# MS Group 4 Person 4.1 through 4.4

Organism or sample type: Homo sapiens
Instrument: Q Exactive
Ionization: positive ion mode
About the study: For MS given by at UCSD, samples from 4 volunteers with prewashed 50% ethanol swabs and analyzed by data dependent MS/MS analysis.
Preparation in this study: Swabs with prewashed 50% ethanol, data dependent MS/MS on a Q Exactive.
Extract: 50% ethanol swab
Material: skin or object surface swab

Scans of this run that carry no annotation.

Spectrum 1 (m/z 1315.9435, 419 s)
(115.1124, 2)
(117.0919, 2)
(173.1543, 2)
(351.8443, 1)
(399.7676, 1)
(421.9688, 1)
(552.9278, 1)
(607.5775, 2)
(1315.9412, 100)

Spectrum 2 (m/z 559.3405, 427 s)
(85.0775, 3)
(87.0454, 3)
(89.0602, 9)
(95.0507, 3)
(112.0885, 3)
(117.0923, 3)
(127.0215, 5)
(128.9245, 4)
(133.0860, 6)
(149.0983, 5)
(183.0869, 4)
(204.9541, 7)
(222.9647, 60)
(223.9682, 6)
(261.0209, 4)
(278.9838, 3)
(279.0270, 100)
(280.0300, 13)
(281.0232, 5)
(335.0892, 18)
(336.0993, 3)
(463.4083, 3)

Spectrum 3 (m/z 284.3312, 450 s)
(268.2996, 1)
(284.3309, 100)

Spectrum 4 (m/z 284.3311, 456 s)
(268.2995, 1)
(284.3308, 100)

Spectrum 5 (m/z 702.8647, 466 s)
(80.9485, 10)
(87.0454, 5)
(89.0603, 15)
(90.9771, 53)
(101.0609, 4)
(133.0859, 8)
(158.9641, 50)
(177.1145, 6)
(184.0746, 4)
(216.9227, 13)
(226.9301, 5)
(226.9514, 100)
(294.9440, 7)
(296.8701, 7)
(311.2984, 4)
(362.9269, 17)
(430.9221, 5)
(452.2552, 7)
(563.5023, 10)
(659.3554, 7)
(686.6818, 3)
(687.6941, 5)

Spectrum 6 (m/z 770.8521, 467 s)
(80.9485, 26)
(87.0451, 5)
(89.0603, 31)
(90.9772, 51)
(133.0875, 16)
(158.9642, 36)
(216.9063, 5)
(216.9261, 16)
(226.9317, 8)
(226.9514, 60)
(286.9901, 100)
(287.9960, 5)
(294.9406, 5)
(296.8702, 5)
(311.2995, 17)
(362.9305, 5)
(691.5101, 20)
(692.5126, 6)
(736.4232, 6)
(737.4849, 5)
(745.4592, 4)
(756.0009, 4)

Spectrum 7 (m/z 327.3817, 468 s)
(104.0710, 1)
(186.2216, 7)
(187.2250, 3)
(207.8863, 1)
(208.8829, 10)
(224.8999, 2)
(225.8968, 2)
(226.8934, 17)
(236.8777, 8)
(246.8618, 2)
(254.8882, 10)
(262.8753, 2)
(263.8761, 2)
(264.8726, 29)
(268.2632, 4)
(280.8471, 3)
(280.8877, 2)
(281.8842, 2)
(282.8832, 20)
(287.8888, 1)
(303.9228, 1)
(327.3811, 100)

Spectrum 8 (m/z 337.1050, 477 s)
(84.9609, 3)
(118.9438, 3)
(149.0711, 17)
(164.9498, 2)
(213.1169, 9)
(244.8893, 4)
(246.8907, 4)
(272.8712, 9)
(274.8693, 9)
(290.8823, 14)
(292.8807, 8)
(296.1500, 24)
(298.8259, 8)
(308.8127, 11)
(308.8497, 2)
(314.8225, 10)
(314.8600, 9)
(315.8907, 12)
(318.7959, 2)
(326.8241, 9)
(331.8636, 3)
(337.1043, 100)

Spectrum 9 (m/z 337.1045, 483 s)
(84.9612, 3)
(126.0650, 3)
(149.0719, 4)
(162.9155, 3)
(171.2189, 3)
(290.8808, 5)
(308.8144, 5)
(308.8557, 3)
(313.8534, 4)
(314.8219, 3)
(314.8567, 4)
(315.8911, 17)
(328.0900, 3)
(331.8664, 3)
(337.1044, 100)

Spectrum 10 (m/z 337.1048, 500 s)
(91.3235, 4)
(103.4781, 4)
(108.2031, 4)
(154.7812, 4)
(280.6758, 4)
(310.5721, 5)
(315.8913, 22)
(337.1041, 100)

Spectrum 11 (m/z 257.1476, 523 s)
(84.9609, 3)
(140.0683, 100)
(141.0733, 7)
(194.9456, 4)
(197.8934, 6)
(215.9038, 6)
(217.9622, 7)
(228.9155, 2)
(234.9519, 13)
(253.8803, 13)
(257.1515, 8)

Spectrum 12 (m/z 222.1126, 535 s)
(93.0714, 8)
(113.9655, 28)
(119.0497, 21)
(131.9760, 13)
(132.9608, 13)
(137.9662, 13)
(141.9607, 32)
(153.9615, 13)
(155.9771, 93)
(156.9850, 36)
(159.9482, 4)
(159.9716, 38)
(163.0415, 9)
(165.0573, 10)
(174.9936, 19)
(177.9593, 65)
(178.1255, 21)
(182.9635, 4)
(200.0004, 6)
(200.0202, 28)
(200.9758, 100)
(222.1163, 57)
